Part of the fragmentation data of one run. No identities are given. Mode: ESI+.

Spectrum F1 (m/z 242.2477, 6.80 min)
mz,intensity
81.0699,16
83.0855,15
85.1020,13
88.0758,102
95.0857,16
97.1022,10
102.0913,69
116.1071,18
142.1591,21
186.2243,11
200.2036,10
242.2516,999

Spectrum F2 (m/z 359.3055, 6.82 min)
mz,intensity
81.0700,935
93.0699,459
95.0855,999
107.0855,703
109.1012,865
110.0976,321
119.0855,311
121.1012,603
123.1168,354
135.1168,581
147.1168,530
149.1325,728
161.1325,374
163.1481,458
175.1481,473
189.1637,642
217.1952,317
299.2728,750

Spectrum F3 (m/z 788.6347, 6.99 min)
mz,intensity
81.0700,40
83.0856,24
86.0965,108
95.0855,47
97.1012,23
109.1011,25
124.9997,51
184.0732,999
185.0768,72
603.5347,87
604.5379,44
605.5494,110

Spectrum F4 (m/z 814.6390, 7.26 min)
mz,intensity
86.0965,103
124.9998,51
138.0549,84
168.0655,34
184.0733,999
185.0768,103
186.0771,41
204.0867,32
264.2682,87
274.0916,35
629.5483,24

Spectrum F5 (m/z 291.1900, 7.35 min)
mz,intensity
105.0335,50
133.0647,64
161.0597,999
162.0631,126
179.0703,239
180.0736,34
204.0806,35
232.0757,256
233.0790,55
250.0860,113
251.0895,26

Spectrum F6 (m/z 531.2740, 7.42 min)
mz,intensity
91.0542,27
119.0855,999
120.0888,101
133.0647,140

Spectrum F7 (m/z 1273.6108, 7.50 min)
mz,intensity
83.0492,82
147.1167,113
239.0466,79
337.0230,511
338.0262,47
393.0859,259
394.0896,39
413.0541,32
469.1170,154
470.1205,32
525.1795,465
526.1829,116
581.2423,999
582.2457,291
583.2482,28
637.3047,785
638.3082,278
639.3126,26

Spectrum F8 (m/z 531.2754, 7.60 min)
mz,intensity
91.0542,26
119.0855,999
120.0888,102
133.0647,142
263.1275,20

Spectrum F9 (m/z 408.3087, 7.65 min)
mz,intensity
81.0186,999
94.0263,433
108.0418,107
122.0576,88
136.0732,123
150.0889,169
164.1046,182
178.1201,175
192.1357,126
206.1515,154
221.1750,232
236.1619,150
248.1619,86
250.1775,989
251.1808,161
266.1722,278
267.1760,52
369.2397,55

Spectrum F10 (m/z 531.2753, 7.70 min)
mz,intensity
91.0542,24
119.0855,999
120.0888,104
133.0647,145
263.1273,21

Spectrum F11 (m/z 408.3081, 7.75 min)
mz,intensity
81.0187,999
94.0263,419
108.0419,99
113.0083,40
122.0576,76
136.0733,126
150.0889,157
164.1046,169
178.1201,189
192.1358,111
206.1516,162
220.1671,55
221.1750,194
236.1620,171
248.1619,68
250.1775,816
251.1809,138
266.1723,135

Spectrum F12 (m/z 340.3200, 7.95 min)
mz,intensity
75.0636,477
81.0700,691
83.0856,460
85.0769,160
85.1012,579
95.0855,999
97.1012,436
109.1012,517
111.1167,214
121.1024,136
123.1167,213
135.1174,85
137.1342,143
267.2712,65
298.2781,134
310.3517,103
322.3169,130
325.3163,102

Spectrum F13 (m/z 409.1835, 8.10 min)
mz,intensity
89.0420,48
116.0528,775
117.0565,40
118.0485,25
128.1432,27
172.1154,999
173.1189,104
174.1108,33
204.0875,215
205.0905,29

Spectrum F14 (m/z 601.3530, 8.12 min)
mz,intensity
121.0648,87
135.0439,718
136.0475,62
159.0441,40
161.0600,39
161.0960,226
189.0546,999
190.0579,119
215.1068,736
216.1102,126
256.1091,531
257.1125,102
295.0957,577
296.0991,127
321.1479,159
322.1510,40
471.2169,73
584.5774,42

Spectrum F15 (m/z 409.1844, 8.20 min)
mz,intensity
81.0707,31
83.0863,25
86.0974,23
89.0422,41
95.0856,51
100.0756,43
109.1022,32
116.0528,716
117.0574,37
128.1451,26
172.1154,999
173.1191,97
174.1135,31
184.0733,56
204.0877,250
205.0936,27

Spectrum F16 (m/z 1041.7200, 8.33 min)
mz,intensity
86.0974,9
184.0753,11
211.0667,7
329.3267,8
405.8398,7
414.8603,7
525.5984,8
572.8455,7
799.9408,8
1006.8070,7
1041.7273,999

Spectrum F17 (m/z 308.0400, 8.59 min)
mz,intensity
81.0702,42
95.0857,42
170.0996,85
172.1154,60
180.0445,128
182.0452,40
204.0876,638
205.0908,74
208.2060,43
234.0372,62
242.9814,99
244.9790,41
255.9884,88
284.0193,97
285.0272,999
286.0314,152
287.0251,384
308.0428,122

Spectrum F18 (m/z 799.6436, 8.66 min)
mz,intensity
86.0965,102
124.9998,46
184.0734,999
185.0769,77
219.1745,292
381.3341,364
382.3373,96
441.2973,36

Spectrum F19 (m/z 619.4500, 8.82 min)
mz,intensity
81.0702,47
95.0866,32
107.0863,14
109.1023,24
121.1027,26
135.1183,29
145.1023,14
309.1708,31
309.2029,674
310.2066,132
311.2605,14
335.2255,33
341.2117,21
367.2317,41
475.3109,34
489.3253,14
619.4534,999

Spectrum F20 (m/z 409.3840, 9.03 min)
mz,intensity
81.0700,999
83.0856,204
95.0855,881
107.0855,332
109.1012,668
121.1011,428
123.1167,428
133.1011,204
135.1167,374
137.1324,321
147.1167,208
149.1325,343
161.1325,239
163.1481,235
175.1481,196
177.1635,208
189.1636,206
409.3868,718

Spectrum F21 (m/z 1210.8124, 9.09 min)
mz,intensity
163.1118,21
188.0828,22
203.1064,165
204.1101,21
219.1743,47
259.1310,32
259.1430,47
259.1688,999
260.1722,152
415.1754,24

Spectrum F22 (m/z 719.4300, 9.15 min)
mz,intensity
86.0965,84
124.9997,43
184.0733,999
185.0768,25
441.2160,54
442.2202,28
497.2789,219
498.2823,129
499.2856,31
719.4332,309

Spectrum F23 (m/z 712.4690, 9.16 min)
mz,intensity
119.0856,62
137.0961,111
151.1118,384
165.0910,274
172.1155,47
193.1586,799
194.1620,117
221.1537,248
251.0465,376
252.0494,53
307.1086,557
308.1121,105
363.1721,999
364.1756,230
419.2344,430
420.2382,122
475.2969,199
476.3009,66

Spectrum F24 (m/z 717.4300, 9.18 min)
mz,intensity
86.0969,21
137.0974,21
151.1118,60
165.0911,28
184.0733,221
193.1590,46
196.1128,52
337.2554,24
355.2667,28
441.2163,196
442.2282,35
497.1763,26
497.2790,999
498.2823,292
499.2927,24
717.4230,205

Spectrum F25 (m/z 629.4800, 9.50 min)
mz,intensity
81.0699,45
95.0855,67
306.1244,93
319.2235,49
362.1878,229
363.1917,59
418.2506,446
419.2539,140
474.3129,999
475.3164,364
530.3755,529
531.3795,212
586.4384,519
587.4423,263
610.5916,63
611.5950,58
612.6070,122
629.4882,198

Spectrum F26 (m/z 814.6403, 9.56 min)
mz,intensity
81.0710,44
86.0976,60
89.0609,110
95.0867,55
109.1026,55
133.0878,96
135.1188,74
147.1190,118
161.1353,77
175.1511,43
184.0502,40
184.0764,999
185.0772,54
269.2524,63
383.3670,310
384.3713,96
415.2531,145
814.6411,57

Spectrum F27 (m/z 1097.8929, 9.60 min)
mz,intensity
546.4858,128
547.4300,512
548.4348,177
573.4490,999
574.4521,379
575.4582,37
591.4592,23

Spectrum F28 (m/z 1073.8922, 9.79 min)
mz,intensity
285.2422,29
535.4330,516
536.4365,188
537.4396,21
560.5025,33
561.4486,999
562.4521,380
563.4547,39

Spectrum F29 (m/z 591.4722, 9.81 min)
mz,intensity
81.0701,31
91.0576,46
95.0856,26
239.0942,20
285.0090,37
293.2083,35
299.0613,21
310.3087,36
319.2241,999
320.2274,227
355.0706,62
591.4708,410

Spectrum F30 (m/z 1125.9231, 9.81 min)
mz,intensity
560.5024,67
561.4476,529
562.4523,196
563.4658,22
586.5260,22
587.4646,999
588.4682,397
589.4703,37
613.4799,76
614.4828,28

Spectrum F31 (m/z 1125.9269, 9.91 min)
mz,intensity
561.4492,501
562.4528,176
587.4650,999
588.4683,394
589.4712,40

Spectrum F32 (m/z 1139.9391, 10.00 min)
mz,intensity
557.4615,20
575.4648,875
576.4683,320
577.4821,29
587.4648,999
588.4687,361
589.4733,32
605.4750,47
613.4792,137
614.4828,63

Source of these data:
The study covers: Homo sapiens, Propionibacterium acnes
Acquired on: Q Exactive
Preparation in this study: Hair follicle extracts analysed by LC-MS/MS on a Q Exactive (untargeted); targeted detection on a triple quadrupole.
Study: hair follicles propimycin detection
Accession: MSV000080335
